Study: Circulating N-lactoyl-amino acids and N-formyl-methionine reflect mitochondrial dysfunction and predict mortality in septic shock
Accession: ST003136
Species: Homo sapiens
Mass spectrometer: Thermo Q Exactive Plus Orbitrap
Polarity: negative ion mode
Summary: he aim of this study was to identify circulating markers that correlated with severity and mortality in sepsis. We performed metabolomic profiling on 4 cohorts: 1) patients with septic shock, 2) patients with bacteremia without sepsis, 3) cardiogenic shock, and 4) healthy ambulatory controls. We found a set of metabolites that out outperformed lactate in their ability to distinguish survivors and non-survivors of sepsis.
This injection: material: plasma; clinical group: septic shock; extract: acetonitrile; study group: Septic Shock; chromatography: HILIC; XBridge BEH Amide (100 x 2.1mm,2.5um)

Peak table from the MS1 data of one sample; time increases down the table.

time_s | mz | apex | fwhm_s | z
162 | 82.148 | 1.0e5 | 18 | -
162 | 270.154 | 9.5e4 | 22 | -
162 | 161.056 | 8.5e4 | 16 | -
162 | 173.045 | 7.3e4 | 21 | -
162 | 267.091 | 6.2e4 | 31 | -
162 | 779.276 | 6.2e4 | 30 | -
162 | 183.060 | 5.9e4 | 13 | -
162 | 84.592 | 5.4e4 | 11 | -
162 | 495.148 | 5.3e4 | 8 | -
163 | 99.009 | 6.3e5 | 27 | -
163 | 221.067 | 5.0e5 | 14 | 1
163 | 142.051 | 3.2e5 | 24 | -
163 | 117.051 | 2.6e5 | 8 | -
163 | 140.046 | 2.0e5 | 12 | -
163 | 258.992 | 9.9e4 | 13 | -
163 | 495.204 | 9.2e4 | 12 | -
163 | 197.022 | 9.1e4 | 10 | -
163 | 166.027 | 7.3e4 | 21 | -
163 | 122.037 | 6.9e4 | 12 | -
165 | 128.035 | 4.5e5 | 25 | -
165 | 479.153 | 3.0e5 | 19 | 1
165 | 96.970 | 2.0e5 | 10 | -
165 | 98.967 | 8.0e4 | 7 | -
165 | 125.900 | 7.7e4 | 6 | -
165 | 531.208 | 7.5e4 | 13 | -
165 | 205.035 | 6.0e4 | 10 | -
165 | 678.349 | 5.1e4 | 11 | -
165 | 449.082 | 4.8e4 | 21 | -
166 | 469.081 | 3.2e5 | 27 | 1
166 | 117.098 | 1.3e5 | 14 | -
166 | 639.313 | 1.1e5 | 14 | -
166 | 165.078 | 9.0e4 | 13 | -
166 | 295.051 | 4.9e4 | 8 | -
166 | 451.079 | 4.6e4 | 16 | -
166 | 203.042 | 4.4e4 | 8 | -
167 | 257.078 | 3.8e5 | 13 | 1
167 | 197.007 | 2.4e5 | 18 | -
167 | 482.163 | 1.9e5 | 17 | 1
168 | 627.241 | 2.9e5 | 12 | 1
168 | 227.087 | 1.7e5 | 17 | -
168 | 293.055 | 1.4e5 | 12 | -
168 | 125.035 | 9.2e4 | 18 | -
168 | 166.095 | 5.8e4 | 17 | -
168 | 223.082 | 4.9e4 | 7 | -
170 | 473.167 | 1.2e5 | 22 | -
170 | 163.061 | 1.0e5 | 11 | -
170 | 320.074 | 6.0e4 | 8 | -
170 | 210.088 | 5.8e4 | 10 | -
171 | 155.071 | 1.3e5 | 35 | -
171 | 566.210 | 1.2e5 | 12 | -
171 | 558.198 | 1.1e5 | 19 | 1
171 | 203.027 | 7.4e4 | 17 | -
171 | 229.002 | 4.8e4 | 18 | -
171 | 233.155 | 4.1e4 | 23 | -
172 | 143.108 | 7.1e5 | 19 | 1
172 | 200.017 | 2.8e5 | 17 | -
172 | 169.012 | 2.4e5 | 21 | -
172 | 196.047 | 1.6e5 | 8 | -
172 | 199.059 | 1.2e5 | 18 | -
172 | 125.900 | 1.0e5 | 10 | -
172 | 86.970 | 7.1e4 | 23 | -
172 | 218.989 | 6.6e4 | 15 | -
172 | 281.124 | 5.9e4 | 8 | -
172 | 495.128 | 4.9e4 | 16 | -
172 | 416.157 | 4.8e4 | 23 | -
172 | 122.025 | 4.7e4 | 27 | -
173 | 131.071 | 5.6e5 | 11 | -
173 | 172.022 | 1.4e5 | 21 | -
173 | 548.213 | 1.4e5 | 18 | 1
173 | 227.054 | 7.5e4 | 15 | -
173 | 221.999 | 6.3e4 | 15 | -
173 | 609.256 | 6.0e4 | 13 | -
173 | 130.011 | 4.9e4 | 24 | -
173 | 474.170 | 4.4e4 | 8 | -
173 | 119.068 | 4.1e4 | 23 | -
174 | 117.014 | 1.3e5 | 25 | -
174 | 117.061 | 1.1e5 | 23 | -
174 | 117.099 | 1.0e5 | 7 | -
174 | 217.089 | 7.8e4 | 11 | -
174 | 369.397 | 7.6e4 | 13 | -
174 | 897.177 | 5.3e4 | 24 | -
174 | 570.196 | 4.7e4 | 17 | -
174 | 117.065 | 4.0e4 | 21 | -
176 | 302.042 | 9.6e4 | 23 | -
176 | 465.143 | 6.4e4 | 18 | -
177 | 117.070 | 6.8e4 | 22 | -
177 | 369.235 | 5.3e4 | 11 | -
177 | 455.176 | 4.3e4 | 19 | -
177 | 230.064 | 4.2e4 | 18 | -
177 | 104.026 | 4.1e4 | 25 | -
178 | 133.051 | 5.9e5 | 24 | 1
178 | 127.001 | 1.4e5 | 28 | -
178 | 125.024 | 8.8e4 | 25 | -
178 | 281.089 | 4.6e4 | 11 | -
178 | 143.021 | 4.5e4 | 25 | -
178 | 149.082 | 4.4e4 | 9 | -
179 | 114.936 | 2.3e5 | 17 | -
179 | 91.040 | 1.1e5 | 10 | -
179 | 369.201 | 4.9e4 | 15 | -
179 | 190.994 | 4.5e4 | 25 | -
179 | 152.046 | 4.1e4 | 6 | -
180 | 147.066 | 5.9e5 | 16 | 1
180 | 284.089 | 5.1e5 | 11 | 1
180 | 161.045 | 3.7e5 | 48 | 1
180 | 84.009 | 1.7e5 | 61 | -
180 | 755.312 | 1.4e5 | 16 | 1
180 | 134.047 | 9.1e4 | 23 | -
180 | 368.915 | 6.6e4 | 15 | -
180 | 123.056 | 5.2e4 | 31 | -
182 | 131.071 | 6.5e5 | 13 | 1
182 | 753.298 | 2.6e5 | 16 | 1
182 | 341.110 | 1.9e5 | 10 | 1
182 | 149.047 | 1.8e5 | 11 | -
182 | 454.172 | 1.4e5 | 21 | -
182 | 551.214 | 1.3e5 | 12 | 1
182 | 547.204 | 9.5e4 | 8 | -
182 | 654.252 | 8.2e4 | 10 | -
182 | 651.252 | 8.1e4 | 11 | -
182 | 176.984 | 5.4e4 | 11 | -
182 | 846.283 | 5.4e4 | 22 | -
182 | 120.057 | 4.4e4 | 25 | -
182 | 533.161 | 4.3e4 | 11 | -
183 | 561.182 | 4.9e5 | 16 | 1
183 | 97.041 | 2.5e5 | 107 | -
183 | 177.040 | 2.1e5 | 16 | -
183 | 547.185 | 1.1e5 | 16 | -
183 | 531.171 | 6.0e4 | 15 | -
183 | 105.038 | 4.9e4 | 29 | -
183 | 239.060 | 4.5e4 | 25 | -
183 | 591.194 | 4.4e4 | 22 | -
184 | 91.030 | 2.8e5 | 28 | -
184 | 179.046 | 2.8e5 | 11 | 1
184 | 261.074 | 6.7e4 | 19 | -
184 | 654.350 | 6.6e4 | 8 | -
184 | 369.397 | 6.3e4 | 8 | -
184 | 775.279 | 5.8e4 | 13 | -
184 | 200.033 | 5.8e4 | 17 | -
184 | 573.196 | 5.5e4 | 10 | -
185 | 75.009 | 2.0e5 | 14 | -
185 | 157.013 | 1.9e5 | 5 | -
185 | 99.007 | 1.2e5 | 18 | -
185 | 454.133 | 8.7e4 | 21 | -
185 | 106.041 | 8.4e4 | 31 | -
185 | 135.012 | 7.8e4 | 8 | -
185 | 284.187 | 6.7e4 | 10 | -
185 | 135.056 | 4.8e4 | 29 | -
185 | 181.009 | 4.7e4 | 9 | -
185 | 236.971 | 4.6e4 | 22 | -
185 | 583.165 | 4.5e4 | 15 | -
187 | 141.092 | 9.4e5 | 12 | 1
187 | 156.991 | 2.8e5 | 31 | -
187 | 124.002 | 2.3e5 | 25 | -
187 | 159.103 | 2.1e5 | 23 | -
187 | 145.051 | 1.3e5 | 15 | -
187 | 157.051 | 6.9e4 | 19 | -
187 | 819.259 | 5.4e4 | 6 | -
187 | 245.130 | 5.3e4 | 6 | -
187 | 505.194 | 5.0e4 | 5 | -
188 | 443.089 | 1.4e5 | 5 | -
188 | 135.066 | 1.4e5 | 9 | -
188 | 195.087 | 1.2e5 | 9 | -
188 | 344.208 | 1.1e5 | 11 | -
188 | 125.900 | 9.2e4 | 13 | -
188 | 240.197 | 6.2e4 | 13 | -
189 | 613.225 | 9.1e5 | 6 | 1
189 | 197.808 | 2.2e5 | 16 | -
189 | 306.058 | 2.0e5 | 8 | -
189 | 195.811 | 1.8e5 | 15 | -
189 | 142.066 | 1.7e5 | 13 | -
189 | 441.094 | 1.5e5 | 11 | -
189 | 239.009 | 1.4e5 | 5 | -
189 | 119.947 | 1.1e5 | 6 | -
190 | 213.017 | 5.4e5 | 13 | -
190 | 186.056 | 3.6e5 | 12 | -
190 | 171.832 | 2.1e5 | 14 | -
190 | 425.120 | 1.7e5 | 6 | -
190 | 378.122 | 1.5e5 | 7 | -
190 | 202.072 | 1.5e5 | 12 | -
190 | 317.066 | 1.4e5 | 7 | -
190 | 303.083 | 1.3e5 | 8 | -
190 | 302.899 | 1.1e5 | 7 | -
190 | 199.805 | 1.0e5 | 15 | -
190 | 627.205 | 8.4e4 | 8 | -
190 | 220.065 | 7.7e4 | 5 | -
190 | 153.869 | 6.9e4 | 13 | -
190 | 320.066 | 6.7e4 | 7 | -
190 | 115.015 | 5.1e4 | 8 | -
191 | 269.151 | 7.2e5 | 7 | -
191 | 290.919 | 4.6e5 | 8 | -
191 | 250.949 | 4.5e5 | 8 | -
191 | 135.895 | 3.6e5 | 16 | -
191 | 252.946 | 3.0e5 | 8 | -
191 | 92.026 | 2.6e5 | 13 | -
191 | 136.028 | 2.2e5 | 7 | -
191 | 581.241 | 2.2e5 | 32 | 1
191 | 215.014 | 1.7e5 | 14 | -
191 | 300.039 | 1.6e5 | 42 | -
191 | 320.164 | 1.6e5 | 6 | -
191 | 192.990 | 1.4e5 | 11 | -
191 | 160.868 | 1.4e5 | 13 | -
191 | 304.896 | 1.3e5 | 9 | -
191 | 375.182 | 1.3e5 | 41 | -
191 | 166.861 | 1.2e5 | 12 | -
191 | 358.137 | 1.1e5 | 7 | -
191 | 211.098 | 1.1e5 | 12 | -
191 | 134.074 | 1.0e5 | 8 | -
191 | 393.131 | 9.2e4 | 12 | -
191 | 380.119 | 8.7e4 | 7 | -
191 | 342.026 | 7.7e4 | 5 | -
191 | 178.064 | 7.2e4 | 8 | -
191 | 228.966 | 6.7e4 | 6 | -
191 | 342.078 | 6.6e4 | 16 | -
191 | 266.922 | 6.2e4 | 5 | -
191 | 112.896 | 5.2e4 | 19 | -
192 | 136.892 | 9.4e5 | 16 | -
192 | 144.045 | 9.3e5 | 8 | -
192 | 197.068 | 7.2e5 | 13 | -
192 | 111.020 | 6.3e5 | 8 | -
192 | 170.997 | 5.9e5 | 12 | -
192 | 294.993 | 4.8e5 | 12 | -
192 | 167.837 | 3.8e5 | 14 | -
192 | 265.061 | 2.7e5 | 13 | -
192 | 211.061 | 2.5e5 | 12 | -
192 | 280.037 | 2.2e5 | 6 | -
192 | 132.900 | 1.8e5 | 15 | -
192 | 181.042 | 1.8e5 | 9 | -
192 | 281.114 | 1.7e5 | 8 | -
192 | 356.140 | 1.6e5 | 8 | -
192 | 293.997 | 1.6e5 | 9 | -
192 | 476.182 | 1.6e5 | 12 | -
192 | 110.025 | 1.4e5 | 9 | -
192 | 178.043 | 1.2e5 | 12 | -
192 | 398.104 | 1.0e5 | 12 | -
192 | 359.063 | 9.7e4 | 12 | -
192 | 291.112 | 8.9e4 | 12 | -
192 | 236.057 | 8.3e4 | 9 | -
192 | 281.106 | 8.1e4 | 6 | -
192 | 282.033 | 7.4e4 | 7 | -
192 | 182.032 | 7.3e4 | 20 | -
192 | 292.916 | 7.0e4 | 8 | -
192 | 162.866 | 7.0e4 | 8 | -
192 | 293.073 | 6.5e4 | 7 | -
192 | 254.943 | 6.2e4 | 5 | -
192 | 442.144 | 6.1e4 | 16 | -
192 | 200.056 | 5.0e4 | 7 | -
192 | 152.035 | 4.7e4 | 7 | -
194 | 85.030 | 6.0e5 | 14 | -
194 | 123.902 | 4.2e5 | 25 | -
194 | 154.881 | 4.1e5 | 13 | -
194 | 169.834 | 4.0e5 | 14 | -
194 | 110.899 | 3.5e5 | 18 | -
194 | 197.032 | 2.7e5 | 10 | -
194 | 158.871 | 2.1e5 | 14 | -
194 | 245.139 | 2.1e5 | 12 | -
194 | 125.900 | 1.8e5 | 9 | -
194 | 249.065 | 1.5e5 | 12 | -
194 | 226.816 | 1.4e5 | 13 | -
194 | 246.044 | 1.3e5 | 14 | -
194 | 224.819 | 9.7e4 | 12 | -
194 | 245.025 | 9.7e4 | 9 | -
194 | 127.897 | 8.9e4 | 8 | -
194 | 255.087 | 7.6e4 | 12 | -
194 | 140.035 | 5.0e4 | 8 | -
194 | 156.878 | 4.7e4 | 8 | -
195 | 113.049 | 7.5e5 | 9 | -
195 | 389.137 | 6.8e5 | 12 | 1
195 | 214.028 | 6.1e5 | 9 | 1
195 | 108.902 | 5.2e5 | 18 | -
195 | 208.845 | 4.0e5 | 12 | -
195 | 134.061 | 4.0e5 | 10 | -
195 | 162.839 | 3.7e5 | 27 | -
195 | 159.030 | 3.0e5 | 27 | -
195 | 453.177 | 2.9e5 | 12 | 1
195 | 204.030 | 2.4e5 | 14 | -
195 | 186.041 | 2.4e5 | 10 | -
195 | 257.078 | 2.0e5 | 9 | -
195 | 286.772 | 1.7e5 | 13 | -
195 | 147.030 | 1.6e5 | 15 | -
195 | 291.075 | 1.4e5 | 10 | -
195 | 168.858 | 1.4e5 | 12 | -
195 | 329.153 | 1.3e5 | 13 | -
195 | 257.043 | 1.2e5 | 13 | -
195 | 228.813 | 9.5e4 | 10 | -
195 | 149.987 | 9.4e4 | 7 | -
195 | 267.109 | 9.4e4 | 9 | -
195 | 438.190 | 9.1e4 | 10 | -
195 | 357.159 | 7.7e4 | 10 | -
195 | 309.101 | 7.4e4 | 14 | -
195 | 359.135 | 7.1e4 | 14 | -
195 | 368.117 | 6.8e4 | 13 | -
195 | 216.088 | 6.2e4 | 12 | -
195 | 171.043 | 6.0e4 | 9 | -
195 | 400.692 | 6.0e4 | 9 | -
195 | 271.192 | 5.7e4 | 5 | -
195 | 251.062 | 5.0e4 | 8 | -
195 | 283.192 | 4.2e4 | 8 | -
196 | 263.063 | 8.4e5 | 13 | -
196 | 98.967 | 6.1e5 | 12 | -
196 | 210.842 | 5.2e5 | 12 | -
196 | 266.804 | 4.7e5 | 12 | -
196 | 261.087 | 3.7e5 | 8 | -
196 | 212.839 | 2.8e5 | 12 | -
196 | 279.099 | 2.2e5 | 10 | -
196 | 326.759 | 2.1e5 | 12 | -
196 | 371.105 | 1.6e5 | 14 | -
196 | 282.778 | 1.6e5 | 10 | 3
196 | 248.096 | 1.3e5 | 14 | -
196 | 342.734 | 1.2e5 | 10 | -
196 | 162.023 | 1.1e5 | 13 | -
196 | 271.041 | 1.1e5 | 14 | -
196 | 243.028 | 1.1e5 | 10 | -
196 | 300.068 | 9.7e4 | 14 | -
196 | 384.718 | 9.4e4 | 8 | -
196 | 181.061 | 9.1e4 | 13 | -
196 | 302.065 | 9.1e4 | 10 | -
196 | 292.071 | 8.7e4 | 8 | -
196 | 301.052 | 8.1e4 | 14 | -
196 | 186.077 | 7.8e4 | 16 | -
196 | 199.001 | 7.6e4 | 12 | -
196 | 361.151 | 7.5e4 | 9 | -
196 | 295.083 | 7.2e4 | 12 | -
196 | 262.060 | 7.0e4 | 12 | -
196 | 386.065 | 6.8e4 | 20 | -
196 | 274.085 | 6.6e4 | 8 | -
196 | 488.193 | 6.4e4 | 9 | -
196 | 198.071 | 6.1e4 | 10 | -
196 | 617.218 | 5.8e4 | 13 | -
196 | 204.066 | 5.7e4 | 7 | -
196 | 132.954 | 5.6e4 | 21 | -
196 | 300.749 | 5.2e4 | 9 | -
196 | 241.031 | 5.1e4 | 7 | -
197 | 268.801 | 7.0e5 | 12 | -
197 | 270.798 | 4.8e5 | 12 | -
197 | 149.045 | 3.5e5 | 13 | -
197 | 284.775 | 2.7e5 | 12 | -
197 | 272.795 | 2.1e5 | 9 | -
197 | 112.091 | 2.0e5 | 12 | -
197 | 115.004 | 1.8e5 | 15 | -
197 | 245.061 | 1.3e5 | 9 | -
197 | 238.108 | 1.3e5 | 21 | -
197 | 263.084 | 1.2e5 | 6 | -
197 | 112.065 | 1.1e5 | 6 | -
197 | 311.078 | 1.1e5 | 13 | -
197 | 112.013 | 9.1e4 | 10 | -
197 | 288.769 | 8.8e4 | 10 | -
197 | 426.123 | 8.7e4 | 15 | -
197 | 344.730 | 7.8e4 | 10 | -
197 | 90.010 | 7.0e4 | 77 | -
197 | 340.736 | 6.7e4 | 9 | -
197 | 402.689 | 6.5e4 | 8 | -
197 | 281.176 | 6.0e4 | 7 | -
197 | 243.046 | 5.9e4 | 11 | -
197 | 175.098 | 5.8e4 | 7 | -
197 | 363.076 | 5.7e4 | 11 | -
197 | 231.028 | 5.6e4 | 13 | -
197 | 149.072 | 5.0e4 | 8 | -
198 | 217.027 | 9.1e5 | 10 | 1
198 | 121.029 | 8.3e5 | 15 | 1
198 | 193.035 | 7.1e5 | 12 | -
198 | 161.009 | 6.2e5 | 15 | -
198 | 402.213 | 5.3e5 | 12 | 1
198 | 195.103 | 5.1e5 | 12 | 1
198 | 71.014 | 3.9e5 | 13 | -
198 | 267.135 | 3.1e5 | 14 | -
198 | 252.124 | 3.1e5 | 7 | -
198 | 257.151 | 2.9e5 | 12 | -
198 | 258.992 | 2.9e5 | 13 | -
198 | 149.025 | 2.7e5 | 8 | -
198 | 174.964 | 2.5e5 | 8 | -
198 | 293.176 | 2.0e5 | 14 | -
198 | 328.757 | 1.9e5 | 12 | -
198 | 158.939 | 1.9e5 | 14 | -
198 | 145.014 | 1.9e5 | 14 | -
198 | 222.077 | 1.8e5 | 13 | -
198 | 465.249 | 1.7e5 | 15 | -
198 | 91.030 | 1.5e5 | 14 | -
198 | 222.968 | 1.5e5 | 16 | -
198 | 172.098 | 1.5e5 | 10 | -
198 | 175.001 | 1.4e5 | 9 | -
198 | 313.120 | 1.4e5 | 13 | -
198 | 275.036 | 1.2e5 | 14 | -
198 | 137.892 | 1.2e5 | 20 | -
198 | 330.754 | 1.1e5 | 10 | -
198 | 445.208 | 1.1e5 | 8 | -
198 | 324.763 | 1.1e5 | 9 | -
198 | 369.119 | 1.1e5 | 10 | -
198 | 225.065 | 1.0e5 | 8 | -
198 | 176.961 | 1.0e5 | 7 | -
198 | 151.022 | 9.8e4 | 8 | -
198 | 262.112 | 9.2e4 | 13 | -
198 | 277.096 | 8.7e4 | 15 | -
198 | 173.057 | 8.5e4 | 14 | -
198 | 214.837 | 8.2e4 | 9 | -
198 | 142.015 | 7.8e4 | 14 | -
198 | 278.975 | 7.6e4 | 8 | -
198 | 526.247 | 7.0e4 | 10 | -
198 | 257.176 | 6.4e4 | 10 | -
198 | 221.053 | 5.4e4 | 10 | -
198 | 373.102 | 5.4e4 | 15 | -
198 | 196.048 | 5.3e4 | 6 | -
